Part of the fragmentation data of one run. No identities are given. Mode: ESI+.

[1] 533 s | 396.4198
-----
130.1590; 23
152.1480; 14
210.1275; 13
211.1008; 13
284.2979; 19
340.3614; 47
341.3573; 29
391.3095; 13
394.3361; 17
396.4175; 100
-----

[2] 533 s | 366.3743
-----
187.1386; 67
226.1182; 100
234.2293; 90
240.1472; 71
262.1643; 94
266.1763; 73
271.2257; 65
284.2335; 70
300.1194; 68
308.2069; 87
-----

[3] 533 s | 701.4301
-----
383.1375; 96
589.3033; 51
590.3053; 50
601.3013; 40
602.3174; 36
644.3547; 77
645.3697; 100
646.3698; 71
647.3806; 34
701.4397; 41
-----

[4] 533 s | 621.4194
-----
168.9404; 20
240.9602; 100
242.9575; 68
409.1467; 62
411.1426; 34
537.3852; 25
577.3325; 47
578.3447; 20
579.3333; 46
621.4150; 59
-----

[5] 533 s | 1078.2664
-----
149.0503; 28
266.9856; 22
281.0465; 43
300.0576; 25
356.0723; 31
357.0696; 26
361.0208; 28
372.0996; 23
537.4080; 27
1078.2599; 100
-----

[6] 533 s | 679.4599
-----
122.0585; 19
181.1645; 21
288.0952; 19
297.2507; 20
372.7089; 19
439.1996; 20
567.3148; 26
623.4052; 24
677.4377; 46
679.4617; 100
-----

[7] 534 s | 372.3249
-----
45.9588; 9
118.9300; 12
148.1218; 12
150.0928; 10
231.1136; 8
268.1469; 9
285.0125; 9
301.0787; 8
356.2930; 17
372.3243; 100
-----

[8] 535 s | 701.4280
-----
383.1357; 22
439.2018; 17
537.4003; 17
589.3085; 47
629.3220; 20
644.3693; 41
645.3662; 100
646.3754; 43
701.4282; 30
701.4343; 76
-----

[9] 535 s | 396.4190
-----
130.1545; 15
144.1425; 19
204.1979; 12
227.8605; 14
278.1861; 12
284.2859; 12
340.3570; 32
341.3656; 17
367.1470; 16
396.4187; 100
-----

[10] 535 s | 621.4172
-----
240.9586; 100
242.9569; 49
409.1517; 31
410.1592; 19
411.1479; 26
577.3279; 50
578.3356; 25
579.3332; 41
580.3306; 19
621.4168; 63
-----

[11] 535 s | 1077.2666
-----
149.0413; 42
301.0619; 51
341.0179; 58
355.0701; 87
356.0724; 42
357.0704; 72
371.1014; 69
429.0802; 47
430.0782; 43
1077.2650; 100
-----

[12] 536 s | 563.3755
-----
108.0850; 15
147.1256; 12
282.2809; 21
310.3055; 24
400.8238; 13
520.8525; 13
522.3981; 13
525.4503; 12
561.3823; 25
563.3762; 100
-----

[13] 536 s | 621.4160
-----
168.9374; 18
186.9511; 18
240.9592; 100
242.9565; 75
398.1496; 22
409.1489; 35
577.3315; 40
578.3344; 22
579.3350; 42
621.4158; 58
-----

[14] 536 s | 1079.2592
-----
226.9520; 69
298.0888; 26
346.0350; 27
357.0648; 71
373.0999; 25
419.2935; 30
537.3939; 34
538.3931; 66
1077.2635; 94
1079.2629; 100
-----

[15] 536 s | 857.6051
-----
190.1237; 11
345.1693; 14
728.5207; 14
755.5015; 100
756.4972; 43
757.5186; 26
758.5214; 12
814.5883; 15
854.5964; 15
855.2188; 18
-----

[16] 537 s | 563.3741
-----
226.8642; 12
243.1702; 13
247.1684; 12
281.2870; 14
282.2857; 16
354.2879; 12
451.5445; 11
525.4133; 31
561.3979; 38
563.3766; 100
-----

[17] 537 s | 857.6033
-----
243.1333; 24
538.3875; 22
727.5125; 37
755.4985; 100
756.4999; 85
757.5107; 27
812.5682; 22
813.5909; 20
854.2200; 28
855.1975; 41
-----

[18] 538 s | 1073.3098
-----
267.0009; 39
281.0532; 39
299.0630; 53
341.0183; 26
355.0683; 100
356.0706; 52
359.0304; 35
371.1015; 46
372.1049; 33
429.0862; 33
-----

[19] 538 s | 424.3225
-----
107.0878; 57
164.1066; 56
172.1109; 56
212.1085; 54
258.1678; 57
312.2056; 88
313.2011; 66
334.2198; 60
348.6835; 78
424.3222; 100
-----

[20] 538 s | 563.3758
-----
223.0790; 14
228.1731; 11
310.3031; 17
404.4699; 11
493.5176; 13
521.3800; 21
523.3904; 14
560.3795; 13
561.3685; 22
563.3741; 100
-----

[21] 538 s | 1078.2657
-----
225.0542; 20
300.0575; 22
355.0718; 27
356.0728; 22
357.0706; 49
358.0703; 23
371.1065; 24
429.0815; 20
537.4048; 20
1078.2664; 100
-----

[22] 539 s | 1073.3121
-----
223.0644; 32
266.9963; 32
281.0524; 38
299.0665; 28
341.0196; 45
355.0703; 100
356.0691; 44
357.0654; 36
359.0289; 48
429.0860; 43
-----

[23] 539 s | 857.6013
-----
243.1393; 23
584.3606; 18
755.4960; 100
756.5074; 46
757.5124; 45
853.2289; 18
854.2048; 19
855.2379; 20
855.5923; 23
857.5927; 26
-----

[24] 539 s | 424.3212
-----
133.1007; 28
142.1233; 28
145.0927; 32
164.1066; 31
280.1814; 30
334.2234; 29
356.2611; 29
363.7191; 39
409.3018; 43
424.3204; 100
-----

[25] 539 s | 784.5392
-----
94.0608; 14
122.0965; 100
123.0961; 36
551.3295; 19
569.3718; 14
607.4202; 15
608.3839; 17
648.4600; 15
663.4526; 17
782.8576; 16
-----

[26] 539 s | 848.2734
-----
185.1157; 30
267.0013; 37
285.0129; 74
299.0628; 23
341.0093; 53
355.0716; 100
356.0721; 42
359.0277; 38
431.0700; 25
543.9736; 25
-----

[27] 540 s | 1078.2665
-----
223.0636; 18
226.9548; 18
281.0458; 26
301.0624; 16
355.0695; 28
356.0700; 34
357.0702; 15
360.0305; 16
373.0956; 17
1078.2676; 100
-----

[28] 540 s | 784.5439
-----
122.0967; 100
123.0953; 13
129.9893; 17
149.0602; 12
222.0604; 11
239.9314; 12
438.7996; 11
509.2349; 13
607.3990; 11
750.5154; 11
-----

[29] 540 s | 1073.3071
-----
281.0501; 24
282.0509; 29
285.0064; 25
299.0626; 31
355.0680; 100
356.0714; 33
357.0671; 33
359.0307; 64
371.1008; 28
429.0862; 31
-----

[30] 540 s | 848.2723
-----
149.0486; 45
221.0875; 40
225.0477; 43
281.0504; 44
285.0099; 41
299.0620; 79
355.0687; 100
356.0742; 74
359.0263; 57
429.0883; 44
-----

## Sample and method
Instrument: maXis
Preparation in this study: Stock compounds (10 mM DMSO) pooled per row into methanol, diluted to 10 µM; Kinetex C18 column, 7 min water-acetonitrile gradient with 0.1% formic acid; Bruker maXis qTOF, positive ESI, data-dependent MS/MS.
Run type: standard
Dose: 10 µM
Extract: methanol
Dataset: NIH Pharmacologically Active Library
